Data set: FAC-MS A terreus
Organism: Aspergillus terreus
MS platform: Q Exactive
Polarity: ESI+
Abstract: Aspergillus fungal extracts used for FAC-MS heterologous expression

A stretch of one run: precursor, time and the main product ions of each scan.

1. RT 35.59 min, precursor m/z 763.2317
Product m/z = 382.1187, 105.0340, 249.0662, 134.0603, 210.0764, 383.1223, 364.1079, 338.1288, 225.0661
height = 1000, 698, 624, 174, 103, 90, 81, 61, 46

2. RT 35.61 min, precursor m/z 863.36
Product m/z = 210.0764, 225.0661, 211.0798, 242.1026, 226.0696, 382.1188, 105.0340
height = 1000, 319, 152, 95, 60, 43, 42

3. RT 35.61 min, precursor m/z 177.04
Product m/z = 149.0236, 59.0501, 134.0240, 121.1016, 147.0318, 150.0270
height = 1000, 669, 148, 62, 53, 48

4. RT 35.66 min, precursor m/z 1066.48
Product m/z = 210.0762, 225.0660, 242.1025
height = 1000, 328, 104

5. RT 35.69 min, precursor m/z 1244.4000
Product m/z = 210.0762, 225.0660, 242.1024, 211.0797, 382.1186, 226.0695
height = 1000, 307, 144, 107, 85, 43

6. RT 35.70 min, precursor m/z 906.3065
Product m/z = 210.0762, 225.0660, 242.1024, 211.0796
height = 1000, 373, 107, 48

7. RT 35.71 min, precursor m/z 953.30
Product m/z = 488.1441, 210.0764, 225.0662, 211.0800, 489.1472, 470.1338, 242.1027
height = 1000, 400, 137, 75, 73, 57, 44

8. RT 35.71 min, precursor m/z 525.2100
Product m/z = 210.0762, 173.0963, 345.1119, 225.0660, 317.1172, 191.1068, 60.0816, 303.0653, 59.0612, 329.1168, 289.1224, 155.0856, 377.1382, 283.0968, 349.1432, 275.0703, 363.1219, 346.1153
height = 1000, 693, 431, 401, 292, 245, 190, 161, 150, 139, 120, 101, 96, 84, 79, 77, 69, 64

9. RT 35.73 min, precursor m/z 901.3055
Product m/z = 210.0763, 180.0657, 225.0661, 212.0920, 242.1025
height = 1000, 754, 650, 220, 85

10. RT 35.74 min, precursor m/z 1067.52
Product m/z = 210.0763, 225.0660, 211.0797, 242.1025, 226.0695
height = 1000, 321, 124, 107, 48

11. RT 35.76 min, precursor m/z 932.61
Product m/z = 210.0764, 225.0662, 211.0798, 226.0697, 242.1027
height = 1000, 274, 221, 86, 83

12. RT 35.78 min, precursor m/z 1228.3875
Product m/z = 210.0762, 225.0660, 242.1025, 211.0796, 226.0695
height = 1000, 316, 136, 111, 50

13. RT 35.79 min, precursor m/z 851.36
Product m/z = 210.0764, 211.0798, 225.0661, 212.0815, 226.0696, 242.1026, 227.0723, 213.0842
height = 1000, 434, 323, 199, 165, 89, 60, 50

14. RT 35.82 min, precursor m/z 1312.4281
Product m/z = 210.0762, 225.0660, 242.1024, 211.0795
height = 1000, 309, 151, 46

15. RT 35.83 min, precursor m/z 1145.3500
Product m/z = 382.1181, 105.0340, 249.0660, 383.1217, 134.0602, 250.0695, 364.1077, 210.0763
height = 1000, 392, 366, 316, 93, 74, 51, 43

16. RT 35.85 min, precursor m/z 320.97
Product m/z = 242.1025, 249.0661, 303.1132, 256.1297, 243.1060, 72.0816, 60.0452, 210.0764, 216.1023, 149.0236, 250.0698, 98.0608, 105.0340, 97.0653
height = 1000, 392, 377, 213, 153, 129, 118, 114, 108, 94, 53, 51, 47, 43

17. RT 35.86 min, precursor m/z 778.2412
Product m/z = 210.0764, 105.0340, 382.1190, 225.0662, 233.0713, 249.0662, 276.0771, 122.0604, 134.0603, 242.1025, 275.0929, 383.1223, 354.1239, 211.0797
height = 1000, 717, 518, 413, 357, 351, 309, 92, 89, 82, 73, 50, 48, 42

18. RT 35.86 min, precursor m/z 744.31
Product m/z = 210.0762, 225.0659, 279.0934, 211.0796, 242.1024, 226.0694
height = 1000, 387, 139, 81, 67, 44

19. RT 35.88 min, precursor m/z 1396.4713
Product m/z = 210.0763, 225.0661, 242.1025, 211.0797
height = 1000, 298, 149, 48

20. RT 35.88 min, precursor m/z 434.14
Product m/z = 106.0292, 120.0448, 416.1248, 78.0346, 96.0450, 434.1356
height = 1000, 381, 141, 86, 79, 73

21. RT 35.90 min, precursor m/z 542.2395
Product m/z = 191.1069, 173.0964, 363.1226, 345.1121, 317.1174, 291.0654, 335.1278, 377.1386, 329.1173, 303.0653, 395.1491, 323.0914, 283.0970, 279.0655, 289.1227, 364.1263, 346.1155, 349.1429
height = 1000, 776, 702, 575, 247, 221, 219, 204, 192, 179, 160, 151, 116, 102, 92, 92, 91, 91

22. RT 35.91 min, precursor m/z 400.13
Product m/z = 105.0340, 120.0447, 249.0660, 364.1078, 130.0653, 382.1188, 106.0373, 134.0602, 281.0923, 250.0696, 278.0932
height = 1000, 397, 257, 228, 201, 108, 87, 75, 47, 43, 41

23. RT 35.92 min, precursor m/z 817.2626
Product m/z = 180.0657, 225.0660, 212.0919, 210.0763
height = 1000, 500, 279, 55

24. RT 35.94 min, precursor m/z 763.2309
Product m/z = 382.1186, 105.0340, 249.0661, 134.0602, 383.1224, 364.1077, 338.1283
height = 1000, 700, 635, 161, 102, 73, 58

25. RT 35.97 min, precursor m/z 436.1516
Product m/z = 180.0657, 225.0660, 212.0920, 181.0690, 226.0695
height = 1000, 706, 102, 52, 49

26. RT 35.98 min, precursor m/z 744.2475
Product m/z = 210.0763, 279.0936, 225.0660, 242.1024, 211.0798, 280.0969
height = 1000, 801, 361, 77, 73, 73

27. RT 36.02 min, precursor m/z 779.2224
Product m/z = 105.0340, 382.1188, 249.0662, 210.0764, 381.0870, 380.1031, 383.1224, 134.0603, 353.0919, 225.0661, 233.0713, 276.0771, 380.1397, 364.1079, 250.0696, 292.1083, 338.1288
height = 1000, 804, 631, 294, 170, 136, 132, 131, 125, 100, 95, 88, 54, 53, 50, 48, 42

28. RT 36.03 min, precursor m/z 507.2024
Product m/z = 210.0764, 191.1069, 225.0662, 173.0964, 363.1228, 335.1278, 291.0655, 345.1122, 323.0915, 317.1172, 303.0656, 295.0970, 279.0658, 211.0800, 155.0857, 242.1025, 289.1227, 347.1274
height = 1000, 501, 501, 327, 248, 189, 170, 138, 101, 95, 76, 60, 59, 52, 48, 47, 42, 42

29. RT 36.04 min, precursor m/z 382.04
Product m/z = 105.0340, 249.0662, 134.0603, 364.1081, 250.0697, 338.1288
height = 1000, 865, 410, 97, 47, 42

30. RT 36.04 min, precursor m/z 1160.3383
Product m/z = 382.1178, 105.0340, 249.0661, 383.1222, 134.0603, 250.0697, 381.0872, 364.1078, 380.1031
height = 1000, 420, 350, 265, 78, 56, 53, 48, 47

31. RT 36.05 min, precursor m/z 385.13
Product m/z = 105.0341, 250.0697, 249.0662, 106.0374, 251.0726, 366.1249, 134.0603, 135.0636, 367.1280, 120.0448, 107.0408, 385.1273, 252.0755, 107.0381, 278.0930, 323.1182, 340.1354, 136.0677
height = 1000, 789, 763, 726, 673, 408, 356, 313, 257, 238, 118, 117, 99, 83, 79, 78, 64, 63

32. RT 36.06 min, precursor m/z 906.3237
Product m/z = 382.1191, 210.0766, 105.0341, 249.0664, 225.0663, 134.0604, 383.1224, 242.1028, 338.1288, 364.1083, 191.1071, 363.1227
height = 1000, 583, 499, 427, 201, 102, 82, 74, 53, 53, 48, 43

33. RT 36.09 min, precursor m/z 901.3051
Product m/z = 210.0764, 180.0658, 225.0661, 212.0920, 382.1190, 242.1026, 105.0340, 249.0664, 211.0800
height = 1000, 639, 565, 158, 130, 78, 64, 46, 41

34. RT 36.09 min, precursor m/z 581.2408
Product m/z = 503.1974, 449.1506, 504.2005, 435.1342, 83.0499, 434.1517, 425.1507, 105.0340, 130.0655, 382.1182, 450.1533, 453.1452, 249.0669, 196.1124, 158.0603, 170.0603, 446.1513, 210.0765
height = 1000, 628, 189, 146, 126, 114, 113, 104, 88, 83, 82, 72, 64, 61, 60, 58, 57, 56

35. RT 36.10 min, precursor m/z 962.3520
Product m/z = 382.1190, 105.0340, 249.0662, 503.1974, 449.1507, 383.1227, 134.0604, 210.0764, 364.1077, 504.2002, 425.1503, 225.0663, 338.1295, 435.1343, 250.0701
height = 1000, 492, 485, 407, 185, 124, 115, 84, 68, 57, 49, 47, 46, 45, 40

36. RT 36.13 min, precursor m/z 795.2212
Product m/z = 105.0340, 381.0867, 380.1032, 249.0661, 353.0918, 210.0764, 382.1189, 120.0448, 398.1140, 382.0904, 225.0661
height = 1000, 492, 481, 465, 333, 125, 120, 76, 68, 55, 43

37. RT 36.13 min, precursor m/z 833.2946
Product m/z = 210.0764, 225.0662, 180.0658, 242.1027
height = 1000, 394, 105, 91

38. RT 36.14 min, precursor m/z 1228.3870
Product m/z = 210.0763, 225.0661, 242.1025, 211.0798
height = 1000, 313, 136, 47

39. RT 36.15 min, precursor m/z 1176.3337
Product m/z = 382.1180, 105.0340, 249.0661, 381.0868, 380.1034, 353.0918, 383.1223, 398.1141, 134.0603, 364.1079, 95.0498
height = 1000, 655, 542, 369, 287, 175, 120, 92, 84, 50, 48

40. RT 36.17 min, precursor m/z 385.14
Product m/z = 249.0662, 366.1239, 250.0696, 105.0340, 367.1272, 106.0374, 251.0726, 134.0603, 135.0636, 278.0927, 323.1180, 261.0662, 120.0448, 107.0408, 252.0748, 324.1212
height = 1000, 702, 556, 476, 423, 349, 321, 165, 155, 87, 87, 75, 65, 61, 45, 45

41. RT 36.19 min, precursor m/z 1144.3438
Product m/z = 382.1180, 249.0663, 105.0341, 383.1224, 763.2311, 134.0604, 398.1144, 779.2258, 764.2342, 847.2736, 364.1081
height = 1000, 289, 270, 125, 101, 62, 58, 57, 55, 50, 41

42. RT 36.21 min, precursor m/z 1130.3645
Product m/z = 368.1387, 382.1186, 249.0662, 105.0340, 369.1428, 383.1223, 120.0812, 134.0603
height = 1000, 560, 293, 188, 93, 63, 57, 44

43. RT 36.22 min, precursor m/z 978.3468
Product m/z = 503.1974, 105.0340, 381.0869, 380.1031, 449.1505, 249.0662, 353.0920, 382.1186, 504.2009, 425.1502, 435.1345, 453.1458, 521.2092, 398.1139, 83.0499, 434.1522, 502.2139, 210.0763
height = 1000, 722, 486, 463, 418, 416, 293, 231, 150, 133, 84, 82, 73, 70, 62, 59, 57, 53

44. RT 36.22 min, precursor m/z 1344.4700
Product m/z = 382.1187, 249.0663, 503.1973, 105.0341, 383.1221, 449.1507, 368.1393, 504.2009, 250.0697, 134.0604
height = 1000, 363, 293, 278, 261, 127, 123, 103, 60, 55

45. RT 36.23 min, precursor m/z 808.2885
Product m/z = 382.1187, 105.0340, 249.0661, 383.1221, 368.1389, 134.0603, 210.0764
height = 1000, 245, 195, 99, 56, 46, 45

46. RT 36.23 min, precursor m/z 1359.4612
Product m/z = 382.1182, 503.1970, 249.0661, 105.0340, 383.1219, 449.1507, 381.0866, 380.1031, 504.2007, 134.0603, 521.2076, 364.1076
height = 1000, 316, 313, 255, 124, 122, 94, 72, 44, 43, 42, 41

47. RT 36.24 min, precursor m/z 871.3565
Product m/z = 382.1188, 105.0340, 249.0662, 159.0919, 86.0971, 383.1219, 210.0763, 134.0603, 364.1081, 289.0973, 191.0816, 338.1294
height = 1000, 554, 408, 227, 135, 120, 104, 82, 67, 62, 58, 42

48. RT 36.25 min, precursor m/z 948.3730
Product m/z = 368.1392, 503.1976, 249.0662, 120.0812, 449.1509, 369.1429, 210.0766
height = 1000, 168, 128, 77, 75, 73, 57

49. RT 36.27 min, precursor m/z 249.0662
Product m/z = 249.0661, 161.0963, 59.0500, 118.0781, 160.1250, 150.0680, 57.0707, 207.1019, 176.1200, 221.0715, 133.1013, 115.0758
height = 1000, 126, 124, 33, 23, 21, 17, 13, 12, 6, 6, 5

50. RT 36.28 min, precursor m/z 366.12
Product m/z = 249.0661, 366.1238, 121.0288, 250.0697, 323.1178, 347.1280, 282.1239
height = 1000, 491, 216, 73, 59, 48, 44

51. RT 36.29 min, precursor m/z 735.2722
Product m/z = 368.1393, 249.0662, 369.1427, 120.0812, 105.0341
height = 1000, 139, 124, 97, 46

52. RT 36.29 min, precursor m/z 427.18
Product m/z = 382.1190, 105.0340, 249.0662, 134.0603, 383.1221, 203.0342, 364.1084, 250.0697, 338.1288, 337.0703
height = 1000, 747, 669, 180, 178, 128, 79, 76, 52, 51

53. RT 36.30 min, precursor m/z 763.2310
Product m/z = 382.1188, 105.0340, 249.0662, 134.0603, 383.1222, 364.1079, 338.1287, 250.0697
height = 1000, 685, 608, 175, 103, 83, 54, 40

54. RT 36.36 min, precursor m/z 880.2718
Product m/z = 173.0963, 105.0340, 381.0868, 249.0661, 380.1031, 353.0917, 382.1187, 120.0448, 225.0661, 398.1147, 329.1166, 345.1114, 363.1219, 383.1213, 342.0869, 368.1392
height = 1000, 847, 472, 354, 351, 292, 270, 94, 71, 66, 49, 48, 46, 45, 43, 41

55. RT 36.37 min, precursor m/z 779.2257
Product m/z = 105.0340, 382.1187, 249.0661, 381.0870, 380.1031, 353.0923, 134.0603, 383.1222, 364.1079, 338.1284, 250.0698
height = 1000, 888, 727, 248, 230, 159, 135, 106, 69, 48, 42

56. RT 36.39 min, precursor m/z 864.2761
Product m/z = 210.0764, 382.1190, 105.0341, 249.0662, 225.0662, 211.0799, 242.1026, 173.0965, 134.0603, 383.1224, 226.0697, 364.1083
height = 1000, 663, 417, 359, 359, 127, 92, 83, 78, 78, 70, 51

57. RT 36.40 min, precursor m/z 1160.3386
Product m/z = 382.1175, 105.0340, 249.0661, 383.1223, 381.0872, 380.1035, 134.0602, 364.1079, 353.0917
height = 1000, 417, 380, 114, 101, 81, 74, 50, 47

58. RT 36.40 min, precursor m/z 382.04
Product m/z = 105.0340, 249.0660, 134.0602, 364.1078, 338.1284, 250.0695
height = 1000, 861, 386, 102, 47, 44

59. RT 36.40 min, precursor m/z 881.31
Product m/z = 173.0964, 105.0341, 382.1191, 249.0663, 381.0872, 380.1031, 174.0997, 353.0924, 329.1173, 345.1123, 155.0858
height = 1000, 214, 124, 86, 80, 59, 55, 51, 45, 44, 42

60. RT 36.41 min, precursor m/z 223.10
Product m/z = 149.0235, 205.0862, 223.0967, 177.0548, 150.0269
height = 1000, 402, 150, 124, 49

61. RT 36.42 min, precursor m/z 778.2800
Product m/z = 382.1188, 105.0340, 249.0661, 381.0872, 380.1033, 353.0921, 134.0603, 364.1082, 338.1286, 398.1142
height = 1000, 981, 699, 259, 236, 180, 136, 72, 55, 42

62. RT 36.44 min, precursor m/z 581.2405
Product m/z = 503.1971, 449.1505, 504.2003, 435.1337, 83.0499, 450.1537, 425.1500, 130.0654, 434.1509, 453.1445, 158.0602, 170.0601, 434.1263, 502.2135, 196.1125, 69.0706, 447.1336, 242.0449
height = 1000, 536, 223, 148, 112, 110, 103, 99, 76, 66, 55, 55, 52, 52, 49, 46, 44, 43

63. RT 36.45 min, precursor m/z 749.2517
Product m/z = 368.1390, 249.0661, 382.1187, 105.0340, 369.1424, 120.0811
height = 1000, 266, 253, 179, 97, 91

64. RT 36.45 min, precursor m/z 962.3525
Product m/z = 382.1187, 503.1972, 249.0661, 105.0340, 449.1507, 134.0603, 383.1227, 364.1076, 425.1506, 435.1338, 504.2003, 338.1287, 453.1454
height = 1000, 505, 483, 459, 217, 116, 87, 73, 61, 57, 48, 47, 41

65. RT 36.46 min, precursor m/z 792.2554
Product m/z = 382.1187, 105.0340, 249.0661, 134.0602, 383.1220, 364.1076, 338.1284, 250.0699
height = 1000, 684, 590, 149, 111, 82, 54, 45

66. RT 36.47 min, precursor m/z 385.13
Product m/z = 249.0662, 366.1239, 250.0697, 367.1272, 105.0340, 106.0374, 251.0726, 134.0603, 135.0636, 323.1178, 278.0931, 261.0660
height = 1000, 765, 464, 397, 342, 251, 239, 135, 105, 87, 75, 70

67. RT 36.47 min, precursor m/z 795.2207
Product m/z = 105.0340, 381.0867, 249.0661, 380.1031, 353.0919, 382.1185, 398.1140, 120.0447, 368.1391, 382.0902
height = 1000, 520, 480, 468, 349, 107, 78, 73, 72, 52

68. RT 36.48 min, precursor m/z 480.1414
Product m/z = 225.0661, 224.0556, 173.0964, 226.0698
height = 1000, 163, 143, 70

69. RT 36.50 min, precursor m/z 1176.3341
Product m/z = 382.1179, 105.0340, 249.0662, 381.0868, 380.1035, 353.0919, 383.1223, 134.0603, 398.1141, 368.1395, 364.1079, 95.0497
height = 1000, 577, 463, 312, 239, 146, 134, 78, 70, 62, 45, 43

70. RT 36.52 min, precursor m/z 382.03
Product m/z = 105.0340, 249.0661, 134.0603, 364.1079, 250.0695, 338.1286
height = 1000, 871, 385, 115, 57, 47

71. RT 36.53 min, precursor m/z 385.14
Product m/z = 249.0662, 366.1242, 250.0697, 105.0340, 106.0374, 251.0725, 367.1273, 134.0603, 135.0636, 323.1182, 278.0928, 261.0663, 107.0408, 252.0751, 107.0382, 120.0448, 324.1215, 136.0668
height = 1000, 699, 651, 647, 487, 435, 419, 226, 200, 90, 86, 73, 71, 58, 57, 51, 46, 40

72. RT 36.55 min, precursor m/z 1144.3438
Product m/z = 382.1174, 249.0660, 105.0340, 383.1222, 134.0602, 364.1077
height = 1000, 350, 340, 112, 81, 51

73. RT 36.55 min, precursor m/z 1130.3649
Product m/z = 368.1387, 382.1187, 249.0662, 105.0341, 369.1428, 383.1220, 120.0812, 134.0603
height = 1000, 635, 297, 201, 117, 84, 58, 44

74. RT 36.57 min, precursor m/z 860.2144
Product m/z = 382.1184, 105.0339, 364.1076, 383.1217, 249.0659
height = 1000, 215, 174, 94, 92
